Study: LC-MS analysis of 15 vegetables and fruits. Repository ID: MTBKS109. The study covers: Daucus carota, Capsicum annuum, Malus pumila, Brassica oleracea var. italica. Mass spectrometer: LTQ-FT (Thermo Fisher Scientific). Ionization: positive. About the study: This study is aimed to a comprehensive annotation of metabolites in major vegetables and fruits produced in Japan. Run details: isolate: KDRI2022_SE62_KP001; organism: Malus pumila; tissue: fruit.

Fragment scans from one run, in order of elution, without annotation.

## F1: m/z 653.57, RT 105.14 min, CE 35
      m/z      Int.
   194.88         7
   218.94        53
   233.24        27
   277.25        22
   299.23        17
   319.34        15
   334.37        13
   341.17        14
   355.34         6
   369.43         6
   371.31         8
   383.23       100
   384.38        18
   389.45        25
   401.40        81
   499.01         7
   528.66         6
   546.44        32
   570.04        13
   593.47        12
   607.50        10
   609.32         6
   617.86        58
   625.34        30
   627.86        13
   634.91        27
   635.54        20
   636.83         7

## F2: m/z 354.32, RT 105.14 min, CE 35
      m/z      Int.
   129.03         3
   295.26         5
   313.25       100
   331.03        52

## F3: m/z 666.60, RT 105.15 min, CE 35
      m/z      Int.
   268.09        11
   293.17         7
   324.98        22
   381.29         9
   383.16         6
   413.32        21
   443.18        15
   452.98         6
   512.33        18
   518.16         9
   550.31        16
   566.06        11
   575.87        32
   578.84        15
   592.51        12
   596.57        14
   613.82        24
   620.75         7
   625.55       100
   634.09        23
   648.78        35
   650.92        12

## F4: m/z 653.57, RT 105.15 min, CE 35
      m/z      Int.
   200.94        37
   219.19        25
   229.43        29
   243.16        25
   250.31        24
   256.98        65
   265.15        55
   283.28        38
   335.13        44
   370.51        33
   372.33        53
   383.62        24
   384.50        58
   390.35        92
   393.57        29
   401.27        25
   441.31        34
   541.71        39
   570.05        70
   608.07        94
   613.07        49
   613.67        25
   617.93        41
   631.96        51
   636.49        42
   637.30       100
   645.13        59
   646.00        34

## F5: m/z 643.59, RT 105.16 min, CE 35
      m/z      Int.
   201.41        50
   246.84         6
   318.31        10
   335.36        87
   336.36        22
   384.46         7
   412.34        17
   431.33        26
   433.20        19
   451.41        11
   504.24        22
   513.93        24
   530.27         8
   570.43        14
   584.95        10
   586.24         6
   587.31         8
   591.98        34
   596.21        43
   597.23        16
   599.70         7
   602.60        22
   607.12        20
   616.62        12
   626.07       100
   627.73        39
   632.23        29
   643.54        53

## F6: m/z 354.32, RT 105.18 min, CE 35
      m/z      Int.
   295.27         7
   313.17       100
   331.03        45

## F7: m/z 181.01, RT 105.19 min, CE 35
      m/z      Int.
   139.82       100
   163.06         2

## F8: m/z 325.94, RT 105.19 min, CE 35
      m/z      Int.
   264.40         3
   268.14        24
   269.16       100
   270.15         9
   281.00         2
   282.23         3
   284.30        15
   284.94        57
   289.24         3
   297.20         3
   297.91         3
   302.79         2
   305.64         5
   307.18        10
   308.06         5
   308.99         3
   317.05         3

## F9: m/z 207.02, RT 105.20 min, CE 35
      m/z      Int.
   165.84       100
   183.73         5

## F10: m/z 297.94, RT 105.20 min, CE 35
      m/z      Int.
    92.99         4
   107.93         6
   225.18         4
   226.04         4
   227.02         4
   234.38         5
   239.20         4
   239.92         8
   242.18         5
   252.06         8
   253.45         5
   256.32        41
   256.92       100
   267.94         5
   269.18         7
   270.08         9
   273.71         3
   274.85        27
   277.45         5
   279.26        28
   280.16        18
   281.05         6
   282.02         4
   283.87        19
   284.83        10
   288.00         6
   289.21        98
   295.63         4

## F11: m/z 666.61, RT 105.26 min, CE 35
      m/z      Int.
   385.33         9
   427.29         9
   553.86         9
   560.51         9
   576.17        16
   577.65        25
   592.72         9
   593.65        12
   595.89        18
   601.27        21
   610.54         9
   611.90        26
   619.91        16
   620.63        22
   621.71        11
   622.57       100
   623.64        10
   624.74         8
   625.63        27
   635.77        13
   643.38        16
   645.07        13
   646.15        10
   648.49        30
   653.23        22
   654.19         8
   657.84        22
   666.98        12

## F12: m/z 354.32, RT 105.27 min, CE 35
      m/z      Int.
   295.23         3
   312.44         4
   313.15       100
   330.91        30
   333.70         4
   336.00         3

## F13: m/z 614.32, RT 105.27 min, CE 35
      m/z      Int.
   372.38        12
   417.14         9
   507.68        11
   523.78        30
   536.78         8
   552.71        15
   566.53         8
   569.71        17
   570.66        17
   571.70         8
   572.72        68
   573.66       100
   577.63        16
   579.27        16
   583.70        11
   585.05        16
   587.53        16
   589.69         9
   590.52        48
   591.58        44
   592.55        31
   593.76        58
   596.56         8
   597.59        16
   599.90         9
   600.51        10
   601.83        37
   605.38        49

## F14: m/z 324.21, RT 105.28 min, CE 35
      m/z      Int.
   212.03         4
   233.98         5
   268.10       100
   282.87         4
   287.99         8
   303.97         2
   305.96         5

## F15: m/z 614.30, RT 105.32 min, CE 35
      m/z      Int.
   225.89        15
   282.51         6
   307.28         9
   347.22         5
   523.80        40
   526.74        30
   539.14         6
   541.75         6
   553.60        10
   564.28        19
   567.15        38
   571.53        30
   572.76       100
   573.75        39
   577.99        13
   579.24        27
   582.11        13
   584.86        42
   586.97        30
   588.72        23
   590.38        30
   591.69        38
   593.32        64
   594.38         8
   595.64        36
   599.74        31
   601.74         8
   605.29        33

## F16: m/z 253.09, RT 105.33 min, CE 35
      m/z      Int.
   129.02         4
   129.87         4
   144.96         4
   151.01        74
   163.08         5
   179.00         4
   190.74         5
   207.05         7
   209.02        21
   210.00         6
   211.83       100
   212.69         4
   217.22         5
   223.95         6
   225.11        53
   229.83        12
   230.92         4
   232.23        12
   232.92         4
   234.81        65
   235.94        23
   236.97        10
   238.00         8
   239.62         5
   241.21        17
   243.51        16
   244.42        21
   253.11        21

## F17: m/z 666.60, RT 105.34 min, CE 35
      m/z      Int.
   473.28        25
   554.42         7
   557.35        14
   560.69        53
   561.47        34
   562.94        16
   578.74        23
   581.05        28
   592.95        78
   593.65        14
   595.60        10
   604.31        15
   605.77        11
   622.84        38
   623.61        32
   625.60        73
   631.81        23
   636.92         6
   639.68        47
   640.35         7
   645.97        65
   647.28        14
   648.55       100
   649.65        11
   652.63        19
   660.03        29
   662.46         6
   666.42        63

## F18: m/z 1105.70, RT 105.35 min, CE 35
      m/z      Int.
   716.58        66
   961.30        11
   976.45       100
  1004.77        27
  1025.74        34
  1031.09        46
  1059.46        52

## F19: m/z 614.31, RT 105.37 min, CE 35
      m/z      Int.
   394.33        50
   444.12        80
   498.24        26
   500.35        57
   514.32        21
   523.88        48
   532.78        42
   537.62        41
   539.91        19
   541.67        25
   566.08        48
   567.45        26
   568.95        53
   571.02        24
   573.68        61
   585.40        36
   586.57        51
   587.20        38
   588.82        24
   589.89        45
   591.04        20
   593.41        61
   595.55        72
   596.57        53
   598.34        21
   599.68        72
   605.69       100
   614.47        20

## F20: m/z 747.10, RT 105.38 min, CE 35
      m/z      Int.
   349.56        17
   482.34         9
   491.16        27
   657.88        28
   666.01        30
   666.75        24
   667.72        13
   672.69        22
   673.33        11
   675.95        11
   685.83        38
   687.25        34
   688.39        21
   692.51        46
   694.27        31
   701.58        24
   703.56       100
   705.15        66
   705.90        35
   706.81        42
   717.48        14
   719.18        12
   731.74        40
   735.49        57
   737.60        17
   739.11        13
   747.39        28

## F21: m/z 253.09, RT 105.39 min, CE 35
      m/z      Int.
   124.85         5
   129.00         8
   142.02        10
   144.93         5
   150.97        79
   165.14        13
   166.05         8
   170.88        11
   183.07         8
   197.06        14
   206.84        12
   209.02        32
   210.06        15
   211.38        20
   212.00        40
   222.95        10
   225.15        59
   229.79        12
   232.73        16
   234.83       100
   236.02         6
   237.05         6
   238.06        36
   238.86         7
   240.49         7
   243.61        37
   244.50        18
   252.92        54

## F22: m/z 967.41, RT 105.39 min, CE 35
      m/z      Int.
   446.02        53
   874.66        79
   887.27        32
   899.55        96
   921.88       100
   926.15        30
   928.15        53
   967.66        28

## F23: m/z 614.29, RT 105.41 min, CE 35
      m/z      Int.
   349.24         7
   451.38        25
   454.31         9
   515.11         7
   523.70       100
   540.95        19
   541.77        66
   552.93        23
   556.85        25
   568.80        18
   569.81        20
   570.70        22
   573.53        65
   577.18        23
   579.05        47
   584.63        34
   585.90        24
   587.83        32
   590.10        32
   591.51        14
   592.35        32
   596.65        18
   599.68        46
   600.88        79
   602.55        17
   603.35        18
   605.31        49
   606.46        40

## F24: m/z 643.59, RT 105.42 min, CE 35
      m/z      Int.
   361.42        14
   380.22        29
   444.95        22
   462.86        15
   472.15        20
   508.75        20
   553.86        32
   555.07        14
   569.82        30
   579.94        49
   584.15        38
   598.78        19
   601.83        25
   604.26        52
   606.67        23
   608.50        31
   610.74        35
   616.15        77
   617.78        14
   620.26       100
   620.90        23
   622.09        22
   623.29        82
   625.31        55
   626.26        60
   627.69        16
   628.68        44
   643.51        47

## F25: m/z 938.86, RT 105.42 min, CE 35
      m/z      Int.
   415.39         9
   417.13        89
   418.14        19
   448.89        21
   686.53        25
   775.71        16
   856.91       100
   865.82        77
   869.16        13
   902.78        56
   906.38        39
   923.49        30

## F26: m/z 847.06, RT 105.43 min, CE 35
      m/z      Int.
   530.03        15
   590.69        41
   712.67        15
   740.58        64
   752.11        98
   757.40         9
   794.37        30
   797.76        80
   805.42        14
   811.03        38
   814.94       100
   819.84        17
   828.44        27
   830.63        38
   832.38        15
   847.33        62

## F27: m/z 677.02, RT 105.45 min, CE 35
      m/z      Int.
   395.01        16
   405.23        21
   482.38         9
   503.55        22
   530.48        12
   556.18        14
   576.63         4
   585.01        25
   597.83        18
   603.40         5
   605.62         6
   618.77        20
   631.54        33
   632.62         8
   634.05        12
   635.67        15
   640.79        63
   644.52        22
   647.07        34
   649.09        12
   651.41        36
   655.15        13
   657.84        23
   659.34       100
   662.37         4
   664.44        27
   674.33        18
   676.67        12

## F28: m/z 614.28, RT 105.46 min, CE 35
      m/z      Int.
   306.33        19
   416.07        12
   435.16        43
   454.14        27
   509.42        15
   523.65        51
   524.86        14
   539.63        10
   541.63        18
   552.73        56
   568.07        41
   568.84        26
   569.92        40
   570.92        11
   572.53        52
   573.94        30
   578.87        11
   581.44        19
   584.74        22
   592.35        25
   595.81       100
   596.53        24
   597.68        12
   599.64        26
   602.82        27
   605.05        54
   606.72        63

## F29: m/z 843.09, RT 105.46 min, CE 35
      m/z      Int.
   705.92        24
   714.82        10
   737.59        11
   743.50         8
   752.50         9
   763.71        14
   770.70        34
   781.30        35
   798.04        40
   800.49         9
   801.40        24
   807.32        45
   817.28        19
   819.79        12
   821.71        10
   824.50         8
   827.72        14
   832.41       100
   835.11        26
   839.27        16
   843.38        16

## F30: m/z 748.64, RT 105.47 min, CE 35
      m/z      Int.
   498.37        12
   591.92         3
   634.75        13
   641.83        11
   655.43        15
   659.53        40
   685.90        30
   689.12         4
   692.22         7
   693.26         4
   695.87        10
   702.81        36
   705.31        32
   707.69        20
   711.66        11
   721.85        15
   722.54        10
   725.00       100
   730.47         8

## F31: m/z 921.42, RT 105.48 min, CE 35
      m/z      Int.
   816.28        30
   839.87        38
   848.29        16
   872.13       100
   885.90        32
   911.66        16
   921.40        24

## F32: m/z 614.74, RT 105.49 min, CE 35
      m/z      Int.
   277.98        26
   307.62        10
   402.50        13
   463.04        33
   491.35        34
   493.15        51
   497.23         9
   524.56        37
   525.63         9
   540.46        16
   546.40        14
   551.88        22
   554.80        14
   556.93        13
   558.54        14
   569.78        24
   571.29        12
   572.51        17
   577.63        50
   583.24        49
   586.22        16
   588.49         9
   591.65        35
   596.40       100
   598.46        17
   600.01        72
   601.61        13
   614.62        43

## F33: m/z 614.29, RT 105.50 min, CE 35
      m/z      Int.
   221.11        42
   227.44         8
   291.09         7
   307.41         9
   331.37         7
   389.40         7
   448.98         9
   498.39        12
   523.61        34
   536.39        13
   539.89        14
   557.81        28
   569.96        30
   570.89        21
   572.65        14
   573.44        47
   578.53         7
   583.86        60
   585.17        57
   588.32         9
   591.72         8
   595.18        45
   596.47        43
   599.14        28
   600.29       100
   605.54        22
   606.75        11
   611.72        11

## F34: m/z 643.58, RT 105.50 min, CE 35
      m/z      Int.
   331.58         5
   439.78         9
   522.35        12
   525.25        13
   553.80        19
   555.97         4
   584.10        33
   600.07        26
   604.28        19
   606.78         4
   611.20        28
   612.98        40
   614.61         4
   616.77         4
   621.01        20
   621.82        15
   622.92        19
   625.60         6
   628.18       100
   632.09        14
   634.79        20
   643.33         8

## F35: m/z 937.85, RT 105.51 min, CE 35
      m/z      Int.
   417.44        12
   431.29        55
   685.68        30
   821.93        32
   838.32        18
   846.49        44
   851.56        24
   863.58        16
   894.23        25
   896.54        39
   899.85        44
   908.96        41
   919.73       100

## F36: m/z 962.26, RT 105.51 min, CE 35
      m/z      Int.
   842.47        12
   923.21       100
   928.26        60
   947.06        53

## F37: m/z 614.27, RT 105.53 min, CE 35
      m/z      Int.
   307.60        64
   436.98        30
   439.29        37
   480.48        29
   515.66        86
   523.61        26
   524.77        22
   541.68        50
   542.65        44
   551.49        30
   555.37        26
   561.81        62
   569.49        74
   570.68        73
   573.99        64
   585.74        56
   590.65        70
   591.38       100
   592.23        33
   595.10        56
   595.87        80
   596.59        17
   597.54        18
   599.25        34
   600.09        48
   602.12        40
   608.47        43
   613.97        59

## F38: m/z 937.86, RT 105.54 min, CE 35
      m/z      Int.
   435.32        19
   452.33        13
   685.61        35
   713.12        10
   824.71       100
   838.64        50
   883.32        25
   894.60        17
   907.75        51
   920.63        79
   923.50         7

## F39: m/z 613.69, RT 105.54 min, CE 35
      m/z      Int.
   307.64        18
   353.42        46
   416.33        47
   461.92         5
   475.27         8
   497.92        69
   507.63        31
   520.90        24
   523.86        96
   541.55        59
   546.40         7
   549.63        15
   552.46        11
   553.96        28
   559.24        12
   567.68        15
   584.19        11
   585.68         9
   589.40        50
   592.03        36
   592.91        19
   593.65        46
   595.52        96
   596.12        36
   599.24        49
   599.84        61
   611.70        11
   613.55       100

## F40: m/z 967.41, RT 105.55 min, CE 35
      m/z      Int.
   411.99        25
   562.28        59
   929.72        86
   936.68       100
   948.60        12
   952.27        84

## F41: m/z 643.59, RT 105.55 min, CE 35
      m/z      Int.
   281.21         7
   333.58        12
   495.15        17
   510.67        13
   519.74        18
   521.80         3
   551.64         6
   563.87         9
   566.26         7
   580.80        64
   598.60        17
   599.75        23
   600.79         9
   602.68       100
   607.35        66
   608.53        14
   612.33        18
   615.27        57
   616.53        13
   619.57        45
   625.17        24
   625.80        37
   627.62        86
   633.63        14
   639.31        44

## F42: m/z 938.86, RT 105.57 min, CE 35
      m/z      Int.
   416.15        49
   417.16       100
   431.14        85
   449.47        51
   686.42        52
   781.33        59
   848.84        16
   851.59        23
   858.63        23
   912.02        57
   915.36        14
   924.88        30

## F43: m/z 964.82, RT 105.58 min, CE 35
      m/z      Int.
   727.79        16
   829.72        93
   856.74        93
   874.62         8
   903.22        36
   919.39       100
   920.29        53
   943.57        81
   950.41        40
   951.17        10
   953.29        62
   965.05        31

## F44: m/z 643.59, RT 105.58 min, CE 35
      m/z      Int.
   240.24        12
   246.15        22
   302.97        13
   335.43        86
   365.39        16
   451.00        15
   474.69        27
   500.26        10
   555.93        18
   569.80        41
   570.86        20
   571.73        34
   576.65        17
   581.93        13
   583.94        36
   585.41        15
   592.00        52
   596.44        29
   597.80        12
   607.08        32
   614.03        40
   614.82        53
   622.16        32
   625.33       100
   627.04        69
   628.02        31
   628.95        43
   630.58        42

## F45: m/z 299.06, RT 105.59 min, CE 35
      m/z      Int.
   172.86         4
   212.78         3
   227.13         3
   228.89         5
   239.05         3
   252.91         3
   254.03         4
   255.17         5
   256.11         3
   257.82        15
   262.50         7
   263.31         4
   264.03         3
   266.76         3
   269.13         3
   270.78        20
   271.83         6
   272.79         3
   276.22         6
   277.37         5
   279.28         9
   280.98       100
   284.27         6
   284.87         7
   285.62         5
   289.66        39
   290.49         8
   298.89        38

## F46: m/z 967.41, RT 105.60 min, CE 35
      m/z      Int.
   867.30        40
   879.77       100
   908.43        43
   930.67        74

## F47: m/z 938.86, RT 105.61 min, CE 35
      m/z      Int.
   417.43       100
   431.27        23
   435.24        56
   449.75        19
   669.06        45
   685.34        51
   732.77        52
   766.96        22
   796.64         9
   836.96         8
   894.08        59

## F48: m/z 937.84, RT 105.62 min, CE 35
      m/z      Int.
   417.13        15
   430.99        25
   482.93        15
   668.87        13
   685.44         6
   838.42        44
   847.46        21
   891.89        17
   894.12        33
   897.95       100
   902.40        35
   915.87        42
   917.40        46

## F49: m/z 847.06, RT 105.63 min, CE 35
      m/z      Int.
   640.41        61
   791.42         8
   793.03       100
   800.38        47
   802.26        58
   804.37        33
   810.19        62
   819.34        12
   825.15        27
   832.28         7
   837.61        97
   840.62        48

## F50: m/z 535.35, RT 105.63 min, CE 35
      m/z      Int.
   267.16        19
   281.12        41
   298.78         6
   345.27         6
   435.72         7
   464.68         6
   468.48         7
   479.18        14
   490.11         8
   491.33         9
   492.83         7
   493.82        11
   494.74        24
   499.34         9
   502.11         6
   507.73         7
   513.70         5
   514.67        34
   516.84        17
   517.84        23
   519.32       100
   520.66        17
   521.36         9
   522.13         5
   526.47        14
   527.87        15
   530.21         9
   535.52        10

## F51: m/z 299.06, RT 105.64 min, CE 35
      m/z      Int.
   174.96         5
   219.09        15
   223.88         3
   237.88         3
   239.04        29
   240.90        12
   241.89        10
   243.05         3
   248.39         7
   252.76         6
   254.85        11
   256.13         2
   257.01         5
   258.08        10
   259.92         4
   266.93         7
   270.74        33
   271.40         5
   272.18         5
   277.94         3
   281.02       100
   283.11         3
   285.98        10
   289.48         8
   290.51        36
   299.26        22
